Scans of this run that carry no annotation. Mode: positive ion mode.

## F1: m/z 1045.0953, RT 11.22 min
1038.0846 <19.7>
1037.5928 <25.3>
1037.0829 <60.8>
1036.5801 <100.0>
1036.0846 <60.1>
1032.5885 <11.2>
927.4896 <18.3>
926.4832 <43.6>
827.4222 <17.2>
752.4371 <6.1>
751.4361 <7.5>
650.3819 <6.9>
639.3517 <6.9>
638.3490 <17.2>
584.3268 <12.4>
583.3233 <29.9>
555.3325 <8.0>
537.3007 <6.6>
486.2702 <8.7>
472.2888 <8.6>
455.2645 <17.8>
454.2308 <6.4>
427.2697 <6.9>
345.1842 <11.0>
344.1814 <99.3>
342.1818 <10.7>
308.1971 <5.9>
245.1142 <18.6>
229.1186 <14.3>
227.1032 <32.6>
211.1446 <15.5>
209.0904 <5.9>
199.1094 <12.1>
183.1494 <15.7>
120.0818 <6.7>
70.0644 <28.8>

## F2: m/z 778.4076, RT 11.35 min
778.4052 <33.8>
754.1166 <14.1>
671.8710 <24.5>
654.3782 <13.8>
649.8845 <17.9>
649.3780 <21.0>
629.3214 <17.6>
608.3442 <45.9>
607.3472 <16.9>
583.3254 <16.9>
509.2784 <24.5>
508.2751 <55.9>
503.7321 <14.8>
462.2830 <13.8>
410.2123 <16.2>
409.2108 <27.2>
382.2142 <21.0>
315.1881 <17.2>
310.1399 <27.2>
283.1520 <16.6>
266.1099 <24.1>
261.1313 <13.8>
245.1301 <21.7>
230.1167 <33.1>
229.1221 <17.2>
213.0883 <13.8>
198.1267 <16.2>
197.1285 <19.0>
195.0750 <14.8>
169.1334 <100.0>
167.1200 <14.5>
126.1283 <15.9>
72.0797 <23.1>
71.0674 <14.8>
70.0643 <92.8>
55.0534 <14.8>

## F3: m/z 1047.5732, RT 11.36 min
1047.5779 <100.0>
1045.8381 <10.3>
1037.5872 <20.5>
1036.2363 <7.7>
1032.6038 <8.2>
995.0140 <8.2>
979.4779 <9.0>
964.0305 <8.2>
960.1470 <9.2>
949.4774 <14.6>
928.4924 <12.1>
926.4937 <8.6>
834.4639 <8.2>
825.4536 <7.7>
818.9515 <10.5>
726.0059 <8.2>
682.3976 <9.4>
638.3490 <7.9>
620.3398 <10.9>
611.3496 <7.9>
584.3194 <13.8>
568.2764 <8.4>
516.3151 <9.0>
474.1076 <10.7>
473.2406 <9.8>
245.1121 <17.6>
229.1528 <9.6>
227.1006 <13.8>
216.1008 <8.4>
215.1408 <11.9>
211.1457 <16.3>
206.0549 <8.4>
199.1055 <8.8>
120.0791 <7.7>
112.0277 <12.3>
55.0535 <8.6>

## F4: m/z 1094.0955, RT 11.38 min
1094.0979 <85.9>
1040.5029 <11.8>
1033.6019 <10.6>
1032.5966 <15.9>
933.5372 <12.2>
928.4890 <15.3>
927.4929 <25.9>
926.4855 <62.3>
811.9967 <11.2>
765.4047 <11.6>
639.3484 <14.5>
638.3500 <39.3>
621.3239 <11.8>
585.3293 <11.2>
584.3244 <18.0>
583.3233 <43.3>
555.3299 <14.7>
486.2649 <17.0>
473.2391 <11.4>
468.2599 <10.8>
456.2681 <10.4>
455.2659 <17.4>
454.2295 <11.4>
453.2464 <10.4>
344.1813 <100.0>
342.1828 <18.2>
308.1976 <11.0>
245.1125 <17.0>
229.1168 <38.7>
228.1058 <16.4>
227.1004 <33.7>
217.1347 <10.6>
208.1067 <11.0>
199.1067 <37.3>
178.0594 <11.0>
72.0802 <34.4>

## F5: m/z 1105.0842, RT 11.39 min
1105.0894 <100.0>
1095.5912 <22.0>
1095.0983 <44.5>
1040.7294 <17.9>
992.8242 <17.0>
992.0253 <19.7>
991.0295 <27.1>
990.5299 <24.3>
959.4719 <15.6>
948.4756 <33.5>
942.4991 <17.4>
854.9296 <16.1>
834.4630 <22.5>
771.8818 <16.5>
762.4218 <19.3>
660.1399 <16.1>
635.3337 <18.8>
624.3093 <15.6>
622.3493 <17.0>
536.1409 <20.2>
486.2702 <20.7>
473.2891 <17.9>
472.2944 <25.2>
455.2612 <17.9>
409.2448 <18.4>
359.1982 <18.8>
344.1786 <38.5>
245.1281 <16.1>
211.1437 <22.5>
199.1092 <22.0>
183.1520 <16.5>
145.0613 <17.0>
120.0812 <16.5>
101.0757 <26.6>
86.0974 <17.4>
70.0656 <28.4>

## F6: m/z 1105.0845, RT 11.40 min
1105.0852 <100.0>
1095.5980 <16.1>
1095.0874 <10.3>
1083.1083 <10.8>
1009.4005 <9.0>
992.0513 <10.3>
991.5242 <13.0>
990.5477 <13.0>
928.4910 <8.8>
927.4960 <15.4>
855.4327 <9.8>
851.5604 <9.8>
844.1040 <9.0>
819.4494 <20.8>
761.3384 <9.3>
747.3884 <9.0>
745.3151 <10.3>
744.8873 <8.8>
634.6031 <9.5>
527.8030 <12.0>
472.2392 <10.3>
454.2279 <11.2>
383.1842 <8.6>
383.1539 <9.0>
345.1796 <8.6>
344.1810 <44.5>
342.1747 <9.0>
308.1940 <11.0>
294.0883 <9.0>
242.1529 <8.8>
227.1013 <22.7>
199.1078 <26.7>
167.1252 <9.8>
98.0610 <9.3>
86.0962 <14.9>
70.0642 <13.7>

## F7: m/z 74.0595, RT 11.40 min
74.0592 <100.0>
71.0297 <4.8>
65.5213 <2.5>
59.5219 <5.1>
58.0274 <9.7>
55.5126 <5.7>
46.9936 <4.3>
46.0642 <22.9>

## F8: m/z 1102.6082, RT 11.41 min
1095.0939 <15.0>
1094.5977 <26.2>
1094.0934 <100.0>
1093.5944 <74.8>
1033.5924 <12.6>
1032.5931 <16.1>
991.0305 <26.2>
990.5389 <14.3>
982.0201 <11.5>
934.5271 <21.3>
927.4918 <15.4>
926.4885 <37.4>
867.4468 <11.0>
686.3962 <13.3>
638.3499 <20.1>
620.3394 <15.9>
584.3193 <14.5>
583.3164 <41.8>
555.3282 <16.4>
497.3058 <12.2>
455.2672 <24.3>
454.2268 <17.8>
428.2810 <11.5>
345.1867 <24.3>
344.1794 <83.0>
247.1305 <15.9>
242.1508 <11.2>
229.1165 <11.2>
227.1027 <16.4>
217.1365 <15.0>
209.0888 <16.4>
199.1091 <17.3>
195.1143 <25.7>
115.0869 <11.0>
101.0692 <11.7>
70.0643 <33.2>

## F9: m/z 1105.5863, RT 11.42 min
1105.5924 <100.0>
1104.0850 <11.0>
1096.6033 <11.0>
1095.6039 <15.3>
1077.0828 <10.7>
1062.5378 <11.5>
991.5273 <42.4>
991.0228 <24.2>
990.5435 <13.5>
948.4793 <10.7>
933.5052 <11.5>
843.4070 <12.7>
812.7400 <10.7>
797.4384 <12.4>
754.7921 <11.0>
737.4439 <10.4>
705.8417 <11.5>
684.8814 <11.8>
639.3524 <17.6>
565.3537 <12.7>
537.3019 <12.7>
523.2850 <11.2>
472.1855 <10.4>
455.2621 <13.5>
409.2419 <14.7>
408.2206 <11.2>
344.1821 <26.2>
342.1738 <11.2>
326.1693 <13.5>
245.1102 <18.2>
229.1182 <33.2>
227.1011 <18.7>
195.1136 <10.4>
169.1355 <11.8>
86.1001 <13.5>
70.0655 <11.5>

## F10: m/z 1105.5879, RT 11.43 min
1105.5878 <100.0>
1104.0150 <18.4>
1096.6376 <16.1>
1095.6150 <16.1>
1095.5851 <13.9>
1054.0676 <15.7>
1032.6058 <15.0>
991.5360 <18.7>
991.0363 <40.1>
990.5333 <32.2>
942.0132 <16.9>
933.5239 <14.6>
818.9437 <20.2>
805.4544 <15.0>
786.7419 <15.4>
755.9354 <14.2>
736.3359 <13.9>
635.2971 <16.5>
621.3484 <18.0>
583.3171 <23.6>
576.3361 <13.5>
527.7958 <16.9>
507.2555 <19.5>
345.1842 <15.7>
344.1788 <16.9>
323.2048 <15.0>
284.1251 <13.9>
250.1220 <15.4>
247.1333 <20.2>
242.1441 <19.1>
231.1207 <17.2>
201.1214 <41.9>
101.0712 <13.5>
72.0809 <15.0>
71.0691 <17.6>
70.0641 <23.2>

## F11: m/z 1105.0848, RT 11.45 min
1105.0870 <100.0>
1095.1027 <25.5>
992.5389 <15.4>
991.8036 <12.8>
991.5331 <15.1>
991.0398 <18.1>
990.5433 <14.1>
982.5070 <14.4>
982.0193 <14.8>
973.8070 <13.4>
948.4666 <15.4>
937.5068 <17.1>
819.4867 <12.1>
819.4446 <13.1>
818.9413 <13.1>
620.3359 <12.4>
590.3072 <12.1>
576.9876 <14.4>
576.3438 <12.4>
537.3001 <18.8>
454.2294 <15.1>
409.2403 <17.4>
369.2060 <13.1>
345.1837 <12.8>
344.1789 <44.6>
343.1138 <13.1>
310.1367 <12.1>
308.1978 <21.8>
274.0920 <12.4>
229.1531 <27.2>
228.1068 <13.1>
199.1050 <25.8>
197.1289 <16.4>
183.1456 <15.1>
101.0711 <13.1>
70.0651 <40.9>

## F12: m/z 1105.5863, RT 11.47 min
1105.5895 <100.0>
1097.9980 <24.5>
1097.5470 <25.9>
1095.6210 <29.5>
1093.4709 <41.7>
1082.5265 <28.1>
991.0338 <61.9>
990.5297 <85.6>
968.1168 <38.1>
960.0395 <38.8>
951.8266 <25.2>
927.3427 <25.9>
926.4736 <26.6>
884.4703 <28.1>
883.2776 <29.5>
779.0596 <26.6>
732.4133 <29.5>
728.3223 <25.2>
699.8919 <24.5>
698.8878 <25.9>
692.3988 <32.4>
584.3294 <24.5>
536.3031 <33.1>
483.2938 <23.7>
473.2726 <29.5>
454.2416 <25.9>
440.2567 <36.7>
344.1809 <66.2>
309.2058 <39.6>
261.1135 <32.4>
247.1325 <30.2>
244.1649 <30.9>
226.0590 <29.5>
193.1183 <25.2>
86.0964 <26.6>
70.0642 <43.2>

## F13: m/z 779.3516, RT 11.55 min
779.3493 <100.0>
723.9262 <11.3>
722.3325 <10.4>
692.7872 <10.2>
680.2844 <23.9>
577.3114 <11.3>
540.2226 <13.7>
527.2909 <10.2>
487.2629 <9.9>
445.1917 <11.6>
408.1897 <12.5>
400.1771 <13.1>
368.2217 <10.4>
326.2075 <12.5>
299.0589 <10.7>
281.1685 <16.1>
258.1220 <11.0>
246.1380 <10.4>
230.1136 <12.8>
227.1042 <10.7>
194.0275 <12.8>
173.1309 <10.7>
170.0927 <11.6>
159.1122 <10.7>
152.0823 <12.8>
142.0849 <11.6>
136.0734 <11.0>
130.0525 <18.8>
129.1011 <24.2>
124.1109 <11.3>
120.0796 <26.6>
96.0474 <12.2>
86.1019 <10.2>
72.0788 <22.1>
71.0679 <13.4>
70.0639 <47.8>

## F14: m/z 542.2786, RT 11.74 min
437.2067 <3.3>
365.2182 <3.3>
284.1667 <4.3>
229.1524 <3.4>
213.0878 <13.3>
187.1078 <5.7>
183.1478 <10.7>
155.0821 <6.1>
141.1000 <3.1>
136.0754 <24.3>
127.0859 <8.6>
86.0976 <4.1>
72.0802 <4.6>
70.0649 <100.0>

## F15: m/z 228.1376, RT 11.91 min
228.1391 <100.0>
187.0922 <4.1>
186.0929 <18.4>
185.0824 <51.8>
184.0754 <88.6>
183.0696 <19.5>
172.0757 <8.2>
168.0807 <22.1>
167.0732 <7.9>
166.0643 <8.1>
160.0738 <3.1>
159.0677 <16.0>
158.0600 <5.5>
156.0793 <17.4>
155.0620 <2.8>
154.0642 <13.6>
145.0521 <6.9>
144.0421 <5.7>
142.9492 <3.3>
140.0505 <3.0>
139.0527 <3.0>
130.0657 <4.9>
130.0282 <3.2>
129.0689 <13.3>
115.0568 <4.0>
105.0353 <3.3>

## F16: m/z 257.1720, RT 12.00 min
257.1740 <100.0>
216.9449 <7.0>
211.1260 <9.8>
210.0908 <12.2>
161.0951 <9.2>
155.0643 <6.1>
137.0600 <12.2>
136.0634 <8.0>
123.0810 <12.2>
117.0694 <10.1>
111.0807 <12.5>
105.9715 <4.9>
84.0437 <9.2>

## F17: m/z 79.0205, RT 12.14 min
79.0205 <50.3>
63.9972 <100.0>
61.0104 <13.3>
48.9733 <3.8>
46.9945 <4.7>

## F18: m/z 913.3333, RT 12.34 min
470.1692 <6.8>
469.1700 <27.2>
468.1666 <100.0>
370.0627 <9.5>
369.0623 <47.2>
343.0832 <9.8>

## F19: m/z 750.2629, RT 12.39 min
684.5614 <5.4>
678.3994 <4.4>
614.7686 <4.4>
587.8121 <6.7>
532.1342 <4.9>
525.7359 <7.5>
502.7449 <5.1>
480.7847 <4.7>
470.1688 <6.5>
469.1736 <17.2>
468.1645 <100.0>
372.0597 <5.4>
370.0637 <6.0>
369.0613 <77.0>
365.0618 <4.7>
350.0693 <6.7>
344.0844 <9.1>
343.0847 <25.3>
306.0927 <18.9>
305.0931 <14.2>
263.1364 <4.4>
260.0591 <5.4>
249.1092 <4.9>
217.0801 <7.4>
201.0714 <6.5>
195.1118 <8.2>
184.0436 <5.1>
155.1551 <4.4>
152.0540 <5.3>
139.1245 <4.7>
120.0829 <7.4>
104.0550 <6.1>
87.1021 <6.1>
84.0793 <12.5>
72.0804 <7.5>
61.0112 <7.4>

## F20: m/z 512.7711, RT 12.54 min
500.7360 <7.8>
487.2672 <9.3>
486.2687 <11.3>
456.2611 <5.5>
393.2239 <7.8>
377.2379 <6.8>
376.8998 <7.8>
375.2429 <8.8>
365.1751 <6.0>
361.2870 <7.8>
309.0498 <6.0>
298.2005 <8.8>
283.2331 <5.8>
275.9218 <6.3>
271.0777 <5.5>
245.1284 <14.6>
245.1131 <16.9>
226.9535 <6.5>
210.0919 <11.3>
209.0923 <7.8>
176.9925 <5.8>
174.0505 <6.8>
169.0110 <7.3>
156.9527 <5.5>
150.0637 <9.3>
148.0617 <11.8>
128.9547 <5.5>
120.0898 <7.1>
120.0779 <13.9>
110.0715 <7.6>
101.0570 <9.8>
85.0480 <6.5>
84.0435 <15.6>
70.0644 <100.0>
69.0682 <10.3>
55.0521 <8.1>

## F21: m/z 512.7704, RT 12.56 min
398.8369 <5.2>
392.2101 <4.5>
349.8712 <8.2>
347.0681 <4.7>
342.1848 <5.6>
331.9865 <4.1>
330.8617 <5.0>
319.8883 <4.7>
318.1165 <4.7>
316.1823 <5.6>
296.1721 <3.4>
275.0435 <6.7>
245.1106 <55.8>
235.1214 <7.1>
229.1559 <7.1>
228.1568 <8.0>
226.1156 <6.0>
217.1346 <14.0>
213.1254 <6.9>
201.0631 <8.6>
200.0815 <7.1>
193.0854 <9.1>
185.0935 <6.7>
170.1186 <14.7>
154.0640 <8.6>
136.0400 <7.1>
120.0792 <8.2>
120.0670 <5.4>
113.0797 <6.7>
102.0551 <8.8>
84.0430 <29.5>
79.0205 <6.9>
72.0823 <8.2>
72.0631 <7.1>
71.0680 <6.5>
70.0642 <100.0>

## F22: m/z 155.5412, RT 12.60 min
153.0790 <6.1>
153.0698 <6.8>
143.1107 <5.0>
143.0502 <12.5>
142.0809 <13.6>
142.0684 <12.2>
141.0681 <34.8>
128.9848 <10.4>
128.0603 <17.6>
115.0534 <100.0>
114.0472 <11.5>
113.0364 <11.5>
111.9825 <33.0>
110.9745 <43.4>
89.0387 <18.6>
83.0650 <11.8>
67.0551 <11.8>
56.9646 <20.4>

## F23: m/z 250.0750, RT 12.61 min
186.0996 <20.9>
185.0965 <100.0>
184.0890 <4.0>
171.0761 <6.0>
170.0732 <52.1>
169.0664 <3.5>
159.0762 <5.2>
158.0734 <14.6>
155.0845 <13.3>
154.0771 <18.2>
153.0700 <12.0>
152.0620 <5.0>
143.0493 <4.8>
142.0782 <4.0>
141.0696 <4.4>
129.0699 <3.6>
128.0626 <4.8>
116.0578 <4.9>
115.0550 <20.3>
77.0379 <4.5>

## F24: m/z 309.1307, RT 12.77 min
309.1321 <100.0>
299.6772 <10.7>
272.1392 <16.2>
250.9053 <10.7>
233.1543 <12.3>
205.1083 <6.3>
197.0427 <16.2>
193.0854 <12.3>
156.0764 <19.8>
136.9753 <8.3>
131.0678 <7.9>
129.1040 <9.9>
119.0836 <12.6>
84.0436 <19.8>
70.0648 <19.0>
69.0711 <9.5>
59.0477 <12.6>

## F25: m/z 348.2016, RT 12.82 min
230.0234 <3.5>
184.9697 <3.3>
136.0628 <3.6>
114.0633 <11.7>
113.0608 <100.0>
70.0368 <3.3>
69.0323 <14.5>

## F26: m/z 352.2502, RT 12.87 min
313.1056 <68.8>
306.9976 <75.0>
299.1942 <45.8>
277.9427 <62.5>
255.0716 <83.3>
250.0473 <52.1>
230.1615 <72.9>
211.1120 <85.4>
197.1282 <50.0>
143.9537 <43.8>
123.0791 <97.9>
108.0426 <100.0>
99.0616 <60.4>
93.0696 <62.5>
80.9465 <75.0>
80.0533 <85.4>
79.0217 <60.4>

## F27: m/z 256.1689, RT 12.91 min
256.1672 <100.0>
246.8739 <7.4>
214.1210 <4.9>
208.9251 <12.0>
184.0770 <9.8>
183.1003 <6.8>
183.0628 <4.6>
175.1460 <6.1>
173.0817 <9.8>
172.0773 <22.7>
167.1051 <12.3>
159.0679 <14.7>
158.0623 <10.7>
130.0681 <13.2>
109.0071 <11.7>
107.0868 <13.8>
68.0149 <12.3>
58.9779 <9.5>

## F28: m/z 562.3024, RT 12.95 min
540.3000 <8.9>
540.2805 <6.6>
539.2987 <7.2>
534.3636 <3.9>
519.2244 <5.0>
474.6677 <8.6>
432.7404 <7.8>
358.2163 <6.1>
344.1768 <6.9>
326.1775 <9.7>
317.1288 <6.4>
295.1659 <10.2>
288.9188 <6.6>
286.1790 <10.0>
233.0681 <8.6>
226.9483 <10.2>
224.1058 <10.5>
217.1335 <10.5>
209.0899 <8.0>
179.1142 <14.7>
177.0133 <8.6>
174.0579 <5.0>
159.0848 <7.5>
155.0838 <10.8>
120.0877 <9.1>
101.0693 <5.3>
86.0993 <9.1>
85.0456 <6.4>
84.0430 <18.0>
72.0799 <21.9>
70.0646 <100.0>

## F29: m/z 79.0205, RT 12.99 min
79.0203 <43.2>
64.9757 <3.9>
63.9973 <100.0>
62.0181 <4.2>
61.0105 <13.7>
60.4799 <3.4>
55.9572 <3.4>
48.9748 <7.3>
46.9939 <8.3>

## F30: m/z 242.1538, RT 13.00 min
242.1540 <100.0>
186.0903 <2.4>
185.0824 <11.2>
184.0757 <29.8>
183.0679 <4.6>
173.0783 <1.2>
172.0751 <3.6>
170.0596 <1.3>
168.0809 <5.8>
167.0730 <3.1>
166.0649 <1.2>
159.0678 <5.0>
157.0842 <1.0>
156.0813 <4.2>
154.0647 <1.1>
130.0661 <1.0>
129.0713 <1.6>
128.0623 <1.4>
105.0340 <1.9>

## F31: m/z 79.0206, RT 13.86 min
79.0205 <4.5>
63.9975 <100.0>
62.9880 <9.0>
62.0190 <8.6>
61.0097 <10.5>
60.9740 <6.2>
47.9969 <6.9>
47.9657 <6.7>
46.9940 <18.8>

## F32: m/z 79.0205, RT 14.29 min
79.0206 <62.4>
63.9972 <100.0>
62.9897 <3.4>
61.0100 <11.7>
46.9936 <4.8>

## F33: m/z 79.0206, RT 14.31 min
79.0213 <19.8>
63.9971 <100.0>
62.9884 <18.5>
62.0208 <5.7>
61.0103 <17.7>
60.9736 <7.5>
60.4810 <3.2>
49.4814 <3.5>
48.9735 <4.8>
47.0184 <4.3>
46.9935 <3.8>

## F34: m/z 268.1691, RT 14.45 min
268.1696 <100.0>
224.1071 <5.6>
211.0956 <9.0>
210.0900 <50.6>
208.1104 <3.2>
208.0773 <3.6>
198.0896 <8.3>
197.0796 <3.6>
196.0787 <11.0>
195.0679 <5.8>
185.0827 <4.4>
184.0765 <17.8>
183.0684 <20.5>
182.0950 <5.5>
180.0764 <3.4>
179.0352 <3.8>
172.0802 <5.2>
167.0719 <14.4>
166.0641 <3.9>
163.1084 <3.9>
160.0721 <4.3>
159.0692 <17.2>
155.0740 <3.9>
154.0646 <12.5>
146.0619 <11.2>
145.0515 <9.3>
144.0439 <3.5>
143.0727 <4.4>
142.0639 <4.8>
130.0637 <4.4>
117.0591 <6.5>
116.0506 <3.4>
106.0286 <3.7>
105.0342 <3.7>
77.0370 <3.7>
67.0524 <5.4>

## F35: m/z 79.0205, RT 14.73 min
79.0203 <89.7>
68.9813 <3.3>
63.9973 <100.0>
62.9891 <4.6>
62.0181 <7.9>
61.0094 <17.8>
46.9945 <8.8>

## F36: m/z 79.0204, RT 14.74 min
79.0204 <8.0>
76.4984 <5.3>
76.4892 <3.9>
65.0012 <4.3>
64.9682 <3.1>
63.9972 <100.0>
62.9889 <29.2>
61.0105 <6.0>
54.4955 <5.0>
49.4981 <4.5>
48.9901 <8.3>
48.9735 <19.9>
46.9937 <26.5>

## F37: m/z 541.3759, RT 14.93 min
273.2044 <16.5>
272.2006 <84.9>
271.1879 <35.4>
270.1859 <100.0>
186.0890 <13.5>
185.0831 <31.2>
184.0759 <48.7>
173.0822 <3.9>
172.0756 <18.1>
168.0821 <6.2>
160.0724 <7.4>
159.0680 <33.5>
130.0662 <3.3>

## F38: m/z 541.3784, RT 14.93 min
273.2044 <12.8>
272.2006 <100.0>
271.1888 <20.7>
270.1845 <74.5>
214.1224 <3.1>
187.0956 <4.0>
186.0877 <10.5>
185.0824 <22.5>
184.0752 <42.8>
173.0815 <3.4>
172.0761 <17.0>
168.0820 <5.7>
160.0722 <3.3>
159.0680 <43.6>

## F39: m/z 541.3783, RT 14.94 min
273.2040 <15.2>
272.2009 <100.0>
271.1883 <17.3>
270.1851 <61.4>
186.0888 <4.9>
185.0830 <17.0>
184.0757 <30.9>
173.0814 <4.3>
172.0755 <16.1>
168.0791 <4.8>
159.0682 <31.7>

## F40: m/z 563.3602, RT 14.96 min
488.7981 <8.3>
480.7956 <10.5>
455.9370 <4.5>
434.1646 <9.2>
390.2299 <9.9>
368.2466 <5.7>
345.8892 <9.6>
342.8184 <4.8>
317.1363 <10.2>
295.1883 <24.8>
294.1838 <100.0>
293.1728 <27.1>
292.1678 <63.0>
256.0159 <8.6>
229.1559 <15.3>
217.1296 <5.4>
200.9585 <11.1>
184.9864 <13.4>
183.0005 <15.6>
159.0666 <5.1>
158.9620 <9.2>
144.0439 <13.7>
131.0508 <16.2>
90.9768 <12.4>

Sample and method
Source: Pseudomonas aeruginosa
Mass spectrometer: timsTOF Pro
Study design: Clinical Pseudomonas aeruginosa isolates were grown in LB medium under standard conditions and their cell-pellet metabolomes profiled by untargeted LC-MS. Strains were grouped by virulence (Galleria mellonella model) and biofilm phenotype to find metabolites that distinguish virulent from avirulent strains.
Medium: LB medium
Method: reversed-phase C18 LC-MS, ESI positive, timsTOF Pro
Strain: isolate ESP088
Time: grown to OD600 about 2
Extract: methanol
Material: bacterial cell pellet
Study: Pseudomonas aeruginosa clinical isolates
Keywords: Pseudomonas aeruginosa
